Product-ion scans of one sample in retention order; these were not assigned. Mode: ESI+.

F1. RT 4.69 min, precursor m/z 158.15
Top, >60%	106.9922,125.0025
High, 25-60%	97.0079
Mid, 5-25%	55.9351,78.9975,117.9596,128.9507,135.9452,158.1538
Low, <5%	72.9377,76.9335,88.9688,90.9480,102.0916,107.9507,130.0078,135.9697,146.9612,153.9557

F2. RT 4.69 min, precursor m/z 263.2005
Top, >60%	149.1324
High, 25-60%	81.0704,93.0702,95.0858,107.0858,121.1013,135.1169
Mid, 5-25%	55.0549,69.0705,85.0651,97.1014,99.0443,101.0599,105.0700,109.1012,119.0856,123.1169,133.1012,147.1166,149.0956,163.1481,167.1065,192.9109,202.8950,203.1797,207.1376,220.9064,263.2007

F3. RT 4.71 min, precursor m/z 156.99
Top, >60%	106.9922,115.9642,125.0026
High, 25-60%	74.9381
Mid, 5-25%	78.9975,92.9485,97.0079,133.9746
Low, <5%	72.9376,110.0715,116.9725,126.9556

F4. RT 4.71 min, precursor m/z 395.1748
Top, >60%	98.0968
High, 25-60%	311.1168
Mid, 5-25%	182.1538
Low, <5%	99.1001,312.1182,395.1733

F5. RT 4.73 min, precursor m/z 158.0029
Top, >60%	106.9922,125.0026
High, 25-60%	97.0079
Mid, 5-25%	55.9351,74.9380,78.9975,115.9642,117.9596,128.9508,135.9453
Low, <5%	76.9335,90.9481,92.9484,102.0916,107.9507,130.0078,133.9746,146.9612,153.9559

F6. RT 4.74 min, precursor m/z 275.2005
Top, >60%	81.0703,93.0702,105.0701,119.0857,133.1011,275.1996
High, 25-60%	91.0546,95.0858,147.1165
Mid, 5-25%	67.0549,107.0855,109.1012,121.1015,132.8374,139.1330,145.1013,159.1174,208.8830

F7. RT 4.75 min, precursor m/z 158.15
Top, >60%	106.9922,125.0025
High, 25-60%	97.0079
Mid, 5-25%	55.9351,76.9335,78.9975,117.9596,128.9507,135.9452,158.1538
Low, <5%	72.9377,88.9688,90.9480,102.0916,107.9507,135.9698,146.9611,153.9557

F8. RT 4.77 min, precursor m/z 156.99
Top, >60%	115.9642,125.0026
High, 25-60%	74.9380,106.9922
Mid, 5-25%	78.9975,92.9484,97.0079,133.9746
Low, <5%	72.9377,110.0716,113.9638,126.9555

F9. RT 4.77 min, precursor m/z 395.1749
Top, >60%	98.0967
High, 25-60%	311.1166
Mid, 5-25%	63.8886,63.8924,182.1535
Low, <5%	57.0705,312.1198

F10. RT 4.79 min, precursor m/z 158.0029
Top, >60%	106.9922,125.0025
High, 25-60%	97.0079,115.9642
Mid, 5-25%	55.9351,74.9380,78.9975,117.9596,128.9507,135.9452
Low, <5%	76.9335,90.9480,92.9484,102.0916,130.0078,133.9745,135.9698,146.9613,153.9556

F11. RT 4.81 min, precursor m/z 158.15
Top, >60%	106.9922,125.0026
High, 25-60%	97.0079
Mid, 5-25%	55.9351,76.9335,78.9975,117.9596,128.9508,135.9453,158.1539
Low, <5%	72.9377,88.9688,90.9481,102.0917,107.9508,130.0078,135.9699,146.9612,153.9557

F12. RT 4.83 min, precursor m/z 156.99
Top, >60%	115.9642,125.0026
High, 25-60%	74.9381,106.9922
Mid, 5-25%	78.9975,92.9485,97.0079,133.9746
Low, <5%	110.0716,126.9555

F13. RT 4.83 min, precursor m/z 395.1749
Top, >60%	98.0967
High, 25-60%	311.1169
Mid, 5-25%	64.0930,182.1537,197.2014
Low, <5%	64.0968,99.1000,312.1194

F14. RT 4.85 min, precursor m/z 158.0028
Top, >60%	106.9922,125.0026
High, 25-60%	97.0080,115.9643
Mid, 5-25%	55.9351,74.9381,78.9975,117.9597,128.9508,135.9453
Low, <5%	63.0028,76.9335,90.9481,92.9485,102.0917,130.0080,133.9746,135.9702,146.9612,153.9557,158.0030

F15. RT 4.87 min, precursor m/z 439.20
Top, >60%	439.1990
Low, <5%	74.8905,212.2401,277.8509,304.1243,338.9989,353.0612

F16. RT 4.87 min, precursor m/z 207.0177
Top, >60%	115.9643
High, 25-60%	184.9692
Mid, 5-25%	133.9749,174.9846
Low, <5%	65.8976,95.0861,107.0858,135.0812

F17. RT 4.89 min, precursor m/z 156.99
Top, >60%	115.9642,125.0026
High, 25-60%	74.9381,106.9922
Mid, 5-25%	78.9975,92.9485,97.0079,133.9747
Low, <5%	110.0716,126.9553

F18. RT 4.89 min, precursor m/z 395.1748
Top, >60%	98.0967
High, 25-60%	311.1169
Mid, 5-25%	182.1536
Low, <5%	96.0810,99.1001,312.1192

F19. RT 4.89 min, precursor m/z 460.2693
Top, >60%	119.0856
High, 25-60%	135.0805
Mid, 5-25%	107.0857
Low, <5%	69.0341,89.0602,120.0893,129.0550,199.0565,339.9852

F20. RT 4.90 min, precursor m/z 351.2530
Top, >60%	93.0703,107.0858,119.0857,121.1014,133.1011,135.1167,147.1168,259.2055
High, 25-60%	67.0548,79.0547,81.0703,91.0546,95.0858,105.0700,131.0855,145.1013,149.1324,159.1169,161.1322,241.1946
Mid, 5-25%	69.0704,83.0860,109.1013,171.1162,173.1324,175.1476,185.1318,199.1479

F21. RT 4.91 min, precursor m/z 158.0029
Top, >60%	106.9922,125.0026
High, 25-60%	97.0079,115.9643
Mid, 5-25%	55.9351,74.9381,78.9975,117.9597,128.9508,133.9746,135.9453
Low, <5%	72.0450,72.9377,76.9335,90.9481,92.9486,102.0916,130.0078,135.9697,146.9614,153.9559

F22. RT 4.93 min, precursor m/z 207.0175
Top, >60%	115.9643
High, 25-60%	184.9690
Mid, 5-25%	133.9747,174.9840
Low, <5%	133.1011

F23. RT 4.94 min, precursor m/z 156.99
Top, >60%	115.9642
High, 25-60%	74.9380,106.9922,125.0025
Mid, 5-25%	78.9975,92.9484,97.0079,133.9745
Low, <5%	72.9377,110.0715,126.9555

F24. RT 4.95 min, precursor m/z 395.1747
Top, >60%	98.0967
High, 25-60%	311.1167
Mid, 5-25%	182.1539,197.2010
Low, <5%	312.1198,377.3530

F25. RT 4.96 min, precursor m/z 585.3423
Top, >60%	95.0860,107.0855,109.1011,145.1015,197.1320,199.1112
High, 25-60%	95.0492,135.0806,292.8495,318.0489,359.4337

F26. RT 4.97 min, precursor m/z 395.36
Top, >60%	98.0967
High, 25-60%	197.2010,311.1166
Mid, 5-25%	182.1534,377.3521,395.3624
Low, <5%	57.0704,99.1001,180.1745,198.1870,198.2046,312.1196

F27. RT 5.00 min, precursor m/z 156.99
Top, >60%	115.9642
High, 25-60%	74.9381,106.9922,125.0026
Mid, 5-25%	78.9975,92.9484,97.0079,133.9746
Low, <5%	72.9377,116.9726

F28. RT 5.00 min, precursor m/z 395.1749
Top, >60%	98.0968
High, 25-60%	311.1169
Mid, 5-25%	65.0455,182.1538,197.2009
Low, <5%	96.0813,312.1184,377.3508

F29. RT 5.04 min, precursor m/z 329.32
Top, >60%	268.2632,314.0781
Mid, 5-25%	269.2661,285.0751,296.0680,313.0698,315.0806

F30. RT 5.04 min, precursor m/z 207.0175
Top, >60%	115.9643
High, 25-60%	184.9691
Mid, 5-25%	133.9748,174.9849
Low, <5%	65.8999,116.9723

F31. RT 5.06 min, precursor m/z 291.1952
Top, >60%	291.1949
Mid, 5-25%	81.0703,97.1014,107.0859
Low, <5%	55.0549,57.0706,67.0547,79.0545,79.9040,84.9601,91.0543,119.0866,131.0859,133.1012,143.0857,147.0806,246.1347,273.1844

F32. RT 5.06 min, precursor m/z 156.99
Top, >60%	115.9643
High, 25-60%	74.9381,106.9923,125.0027
Mid, 5-25%	78.9975,92.9485,97.0080,133.9747
Low, <5%	110.0716

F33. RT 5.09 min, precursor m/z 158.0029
Top, >60%	106.9922,125.0026
High, 25-60%	97.0080,115.9643
Mid, 5-25%	55.9351,74.9381,78.9975,117.9597,128.9509,133.9747,135.9454
Low, <5%	76.9335,92.9485,102.0917,130.0079,135.9700,146.9612,148.0185,158.0029

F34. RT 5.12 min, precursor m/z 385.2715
Top, >60%	385.2697
Mid, 5-25%	367.2602
Low, <5%	81.0704,108.8556,165.1678

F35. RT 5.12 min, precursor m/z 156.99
Top, >60%	115.9643
High, 25-60%	74.9381,106.9922,125.0026
Mid, 5-25%	78.9975,92.9485,97.0079,133.9747
Low, <5%	116.9726

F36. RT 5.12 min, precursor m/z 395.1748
Top, >60%	98.0968
High, 25-60%	311.1169
Mid, 5-25%	182.1540
Low, <5%	96.0808,312.1190

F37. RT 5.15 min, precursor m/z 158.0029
Top, >60%	106.9921,125.0025
High, 25-60%	97.0079,115.9642
Mid, 5-25%	55.9351,74.9380,76.9335,78.9975,117.9596,128.9507,133.9745,135.9453
Low, <5%	92.9484,102.0916,130.0078,135.9699,146.9610,158.0028

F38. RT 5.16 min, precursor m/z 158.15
Top, >60%	106.9922,125.0026
High, 25-60%	97.0079
Mid, 5-25%	55.9351,76.9335,78.9975,117.9596,128.9507,135.9454,158.1538
Low, <5%	90.9480,102.0916,107.9507,115.9643,130.0079,135.9698,146.9613

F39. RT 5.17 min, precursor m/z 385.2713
Top, >60%	385.2703
Mid, 5-25%	144.1113,181.0544,217.1793,367.2584

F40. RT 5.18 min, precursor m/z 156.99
Top, >60%	115.9642
High, 25-60%	74.9381,106.9922,125.0026
Mid, 5-25%	78.9975,92.9485,97.0079,133.9746
Low, <5%	116.9727

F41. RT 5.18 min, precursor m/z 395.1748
Top, >60%	98.0968
High, 25-60%	311.1169
Mid, 5-25%	182.1536
Low, <5%	312.1193

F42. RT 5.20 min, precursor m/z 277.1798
Top, >60%	137.0596
Mid, 5-25%	67.0548,79.0547,81.0704,93.0701,95.0860,107.0860,109.0651,111.0443,119.0855,121.1012,135.1169,147.1163,149.1323
Low, <5%	55.0549,69.0707,83.0859,109.1014,133.1010,138.0630,151.0757,157.1007,161.0955,161.1329,175.1113

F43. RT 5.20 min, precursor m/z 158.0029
Top, >60%	106.9922,125.0026
High, 25-60%	97.0079,115.9642
Mid, 5-25%	55.9351,74.9381,76.9335,78.9975,117.9596,128.9508,133.9747
Low, <5%	92.9485,102.0916,130.0079,135.9454,135.9700,146.9612,148.0184,158.0029

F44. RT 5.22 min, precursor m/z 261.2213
Top, >60%	81.0704,93.0703,95.0859,107.0859,121.1014,135.1170,149.1326,243.2108,261.2213
High, 25-60%	67.0549,79.0548,109.1015,119.0858,133.1013,145.1014,147.1167,161.1325,163.1482
Mid, 5-25%	55.0550,69.0705,83.0860,91.0546,105.0702,131.0857,159.1170,173.1324,177.1637,187.1481

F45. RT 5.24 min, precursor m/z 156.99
Top, >60%	115.9643
High, 25-60%	74.9381,106.9923,125.0027
Mid, 5-25%	78.9976,92.9485,97.0080,133.9747
Low, <5%	63.9136,116.9729

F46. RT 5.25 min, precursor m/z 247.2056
Top, >60%	229.1949,247.2052
High, 25-60%	81.0704,107.0858,159.1166,173.1325,203.1795
Mid, 5-25%	85.0653,93.0703,95.0858,105.0703,109.1012,119.0855,121.1014,123.1170,133.1012,135.1168,145.1014,147.1170,149.1325,163.1478,187.1480,189.1638,201.1637,224.9272
Low, <5%	151.1122,175.1484,230.1987

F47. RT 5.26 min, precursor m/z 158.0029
Top, >60%	106.9922,125.0026
High, 25-60%	97.0079,115.9643
Mid, 5-25%	55.9351,74.9381,76.9335,78.9975,117.9597,128.9508,133.9747
Low, <5%	92.9484,102.0917,130.0079,135.9454,135.9699,146.9614,148.0184,158.0026

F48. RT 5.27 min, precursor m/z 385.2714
Top, >60%	385.2704
Mid, 5-25%	114.0927,123.1172
Low, <5%	118.9296

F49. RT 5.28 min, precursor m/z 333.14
Top, >60%	174.9901,189.0056,315.1625
High, 25-60%	131.0001,140.9843,167.0004,169.0156,185.0108,199.0269
Mid, 5-25%	143.0003,155.0004,157.0161,165.0206,170.9943,177.0204,181.0155,183.0313,186.9896,191.0363,195.0312,197.0107,201.0054,203.0212,205.0523,209.0107,211.0264,215.0210,237.0417

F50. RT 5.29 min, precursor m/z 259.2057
Top, >60%	159.1168,173.1324
High, 25-60%	105.0701,117.0700,119.0857,131.0857,133.1012,145.1012,147.1168,171.1168,185.1327,199.1483,259.2056
Mid, 5-25%	55.0548,69.0703,79.0546,81.0703,91.0545,93.0702,95.0856,121.1012,129.0699,143.0857,157.1010,161.1325,207.8761,225.8861,241.1956

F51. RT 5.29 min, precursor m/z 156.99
Top, >60%	115.9643
High, 25-60%	74.9381,106.9923,125.0027
Mid, 5-25%	78.9976,92.9485,97.0080,133.9747
Low, <5%	116.9726

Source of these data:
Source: Euphorbiaceae
Instrument: Q-Exactive Plus
Preparation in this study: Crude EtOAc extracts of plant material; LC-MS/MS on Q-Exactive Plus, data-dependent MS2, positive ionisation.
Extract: ethyl acetate
Setting: New Caledonia
Material: plant crude extract
Method: Q-Exactive Plus, ddMS2, positive mode
Study: New Caledonian Euphorbiaceae part2
